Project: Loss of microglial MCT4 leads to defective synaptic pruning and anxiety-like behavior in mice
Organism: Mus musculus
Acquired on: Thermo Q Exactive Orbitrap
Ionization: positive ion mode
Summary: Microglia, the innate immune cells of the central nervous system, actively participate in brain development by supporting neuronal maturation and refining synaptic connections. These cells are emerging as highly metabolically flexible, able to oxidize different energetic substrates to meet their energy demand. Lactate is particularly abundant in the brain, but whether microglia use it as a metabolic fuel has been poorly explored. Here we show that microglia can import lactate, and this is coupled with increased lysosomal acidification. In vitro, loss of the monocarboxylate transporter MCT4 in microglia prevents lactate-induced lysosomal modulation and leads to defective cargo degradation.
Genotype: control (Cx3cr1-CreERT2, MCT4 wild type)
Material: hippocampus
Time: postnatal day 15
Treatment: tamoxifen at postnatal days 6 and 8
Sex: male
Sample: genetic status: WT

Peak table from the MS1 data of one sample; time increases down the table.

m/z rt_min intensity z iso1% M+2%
236.957 4.10 6.9e4 - - -
318.908 4.10 5.0e4 - - -
109.989 4.11 9.5e4 - - -
139.999 4.11 7.9e4 - - -
126.537 4.11 7.4e4 - - -
72.937 4.12 2.0e5 - - -
105.954 4.12 6.1e4 - - -
246.936 4.12 4.0e4 - - -
111.541 4.12 4.1e5 - - -
96.961 4.12 3.5e5 - - -
91.006 4.12 3.4e5 - - -
115.964 4.12 3.4e5 - - -
241.998 4.12 1.5e5 - - -
191.978 4.12 8.1e4 - - -
242.983 4.12 8.0e4 - - -
245.993 4.12 7.6e4 - - -
258.983 4.12 7.4e4 - - -
129.959 4.12 5.6e4 - - -
84.066 4.12 4.9e4 - - -
125.530 4.12 4.9e4 - - -
214.987 4.12 4.2e4 - - -
138.495 4.13 2.9e5 - - -
140.011 4.13 2.9e5 - - -
82.022 4.13 2.7e5 - - -
193.974 4.13 2.5e5 - - -
147.971 4.13 1.8e5 - - -
316.914 4.13 1.5e5 - - -
182.978 4.13 1.2e5 - - -
132.035 4.13 1.2e5 - - -
182.979 4.13 1.1e5 - - -
215.984 4.13 1.0e5 - - -
326.874 4.13 7.3e4 - - -
404.816 4.13 6.4e4 - - -
251.959 4.13 6.2e4 - - -
195.020 4.13 4.9e4 - - -
132.048 4.13 4.7e4 - - -
196.994 4.13 3.6e4 - - -
197.993 4.13 4.8e5 - - -
218.984 4.13 4.6e5 - - -
304.892 4.13 4.6e5 - - -
277.965 4.13 4.0e5 - - -
70.013 4.13 3.9e5 - - -
135.992 4.13 3.2e5 - - -
299.913 4.13 2.7e5 - - -
162.998 4.13 2.4e5 - - -
217.999 4.13 2.3e5 - - -
303.884 4.13 1.6e5 - - -
225.987 4.13 1.5e5 - - -
209.970 4.13 1.5e5 - - -
303.058 4.13 1.3e5 - - -
260.924 4.13 1.2e5 - - -
211.968 4.13 8.2e4 - - -
170.469 4.13 8.0e4 - - -
279.954 4.13 7.9e4 - - -
109.989 4.13 7.7e4 - - -
226.952 4.13 6.9e4 - - -
190.004 4.13 6.3e4 - - -
302.897 4.13 5.9e4 - - -
139.014 4.13 5.4e4 - - -
366.897 4.13 5.2e4 - - -
132.004 4.13 4.8e4 - - -
258.886 4.13 4.5e4 - - -
214.004 4.14 5.4e5 - - -
126.956 4.14 2.1e5 - - -
190.993 4.14 2.0e5 - - -
348.071 4.14 1.1e5 - - -
275.889 4.14 8.3e4 - - -
294.863 4.14 6.7e4 - - -
230.983 4.14 6.6e4 - - -
302.914 4.14 4.7e4 - - -
301.951 4.14 4.4e4 - - -
153.033 4.14 4.3e4 - - -
156.966 4.14 3.3e5 - - -
127.967 4.14 2.7e5 - - -
249.970 4.14 2.1e5 - - -
112.520 4.14 1.7e5 - - -
184.961 4.14 1.3e5 - - -
110.008 4.14 6.2e4 - - -
100.513 4.14 5.5e4 - - -
238.928 4.15 1.8e5 - - -
172.997 4.15 1.3e5 - - -
129.954 4.15 6.5e4 - - -
175.492 4.15 6.1e4 - - -
173.079 4.15 4.3e4 - - -
184.990 4.15 3.9e4 - - -
102.040 4.15 8.7e4 - - -
139.999 4.15 6.1e4 - - -
102.038 4.16 2.2e5 - - -
172.153 4.16 4.8e4 - - -
112.985 4.16 4.5e4 - - -
145.930 4.16 3.9e4 - - -
112.988 4.16 5.3e4 - - -
288.920 4.17 2.5e5 - - -
156.976 4.17 5.9e4 - - -
91.524 4.17 5.7e4 - - -
116.107 4.17 5.2e4 - - -
304.926 4.17 4.6e4 - - -
192.056 4.18 5.5e4 - - -
106.992 4.18 3.6e4 - - -
160.966 4.18 6.0e4 - - -
236.939 4.19 5.2e5 - - -
117.935 4.19 1.2e5 - - -
208.944 4.19 7.9e4 - - -
100.051 4.19 4.3e4 - - -
371.036 4.19 4.1e4 - - -
115.964 4.19 3.1e5 - - -
110.017 4.19 2.8e5 - - -
96.961 4.20 2.6e5 - - -
187.004 4.20 5.1e4 - - -
127.972 4.20 3.7e4 - - -
129.959 4.20 2.8e4 - - -
83.063 4.21 2.5e5 - - -
82.022 4.21 2.2e5 - - -
247.965 4.21 3.7e4 - - -
100.039 4.22 3.9e4 - - -
128.971 4.24 5.8e4 - - -
158.992 4.24 4.9e4 - - -
103.532 4.24 3.7e4 - - -
100.513 4.24 3.1e4 - - -
115.964 4.24 3.3e5 - - -
159.965 4.24 1.4e5 - - -
183.982 4.24 3.7e4 - - -
130.050 4.24 3.6e4 - - -
136.076 4.24 3.5e4 - - -
82.019 4.24 3.5e4 - - -
157.006 4.24 3.4e4 - - -
194.975 4.24 3.3e4 - - -
70.514 4.24 2.9e4 - - -
199.997 4.25 4.6e4 - - -
326.920 4.25 4.4e4 - - -
125.972 4.25 4.2e4 - - -
126.537 4.25 3.7e4 - - -
155.001 4.26 4.8e4 - - -
72.045 4.26 3.3e4 - - -
263.899 4.26 4.8e4 - - -
258.983 4.26 4.7e4 - - -
275.938 4.26 4.3e4 - - -
201.973 4.26 3.9e4 - - -
391.284 4.26 3.3e4 - - -
110.017 4.27 2.2e5 - - -
210.933 4.27 1.0e5 - - -
182.977 4.27 8.1e4 - - -
169.123 4.27 4.6e4 - - -
237.955 4.27 4.2e4 - - -
143.959 4.27 4.2e4 - - -
160.966 4.27 4.2e4 - - -
102.030 4.28 1.4e5 - - -
182.979 4.28 7.1e4 - - -
125.964 4.28 5.1e4 - - -
142.991 4.28 3.8e4 - - -
211.132 4.28 3.6e4 - - -
132.066 4.28 3.4e4 - - -
172.153 4.28 4.5e4 - - -
122.097 4.28 4.1e4 - - -
186.987 4.28 3.5e4 - - -
90.009 4.29 2.3e5 - - -
172.997 4.29 8.3e4 - - -
124.087 4.29 5.5e4 - - -
97.076 4.29 4.0e4 - - -
157.123 4.29 3.4e4 - - -
188.979 4.29 3.0e4 - - -
274.901 4.29 3.9e4 - - -
536.165 4.29 3.5e4 - - -
153.128 4.29 3.4e4 - - -
110.027 4.30 4.2e4 - - -
127.972 4.30 3.5e4 - - -
147.990 4.30 3.5e4 - - -
98.060 4.30 3.4e4 - - -
199.169 4.30 3.3e4 - - -
124.039 4.30 6.0e4 - - -
104.532 4.30 4.5e4 - - -
224.989 4.30 3.8e4 - - -
126.990 4.31 1.1e5 - - -
113.007 4.31 5.3e4 - - -
145.930 4.31 3.3e4 - - -
183.982 4.32 4.4e4 - - -
118.032 4.32 4.3e4 - - -
183.986 4.33 1.0e5 - - -
98.961 4.33 4.8e4 - - -
115.964 4.33 3.2e5 - - -
199.133 4.33 4.6e4 - - -
154.980 4.33 3.6e4 - - -
142.991 4.33 3.5e4 - - -
142.978 4.33 3.2e4 - - -
112.520 4.34 6.3e4 - - -
132.987 4.34 3.9e4 - - -
217.957 4.34 3.4e4 - - -
126.990 4.35 1.0e5 - - -
70.065 4.35 4.1e4 - - -
167.006 4.35 3.8e4 - - -
388.844 4.35 3.2e4 - - -
133.975 4.36 9.6e4 - - -
132.066 4.36 4.2e4 - - -
106.029 4.36 4.0e4 - - -
245.945 4.36 3.6e4 - - -
227.128 4.36 3.5e4 - - -
140.002 4.36 3.4e4 - - -
100.014 4.37 6.8e4 - - -
80.948 4.37 2.7e4 - - -
242.983 4.38 3.4e4 - - -
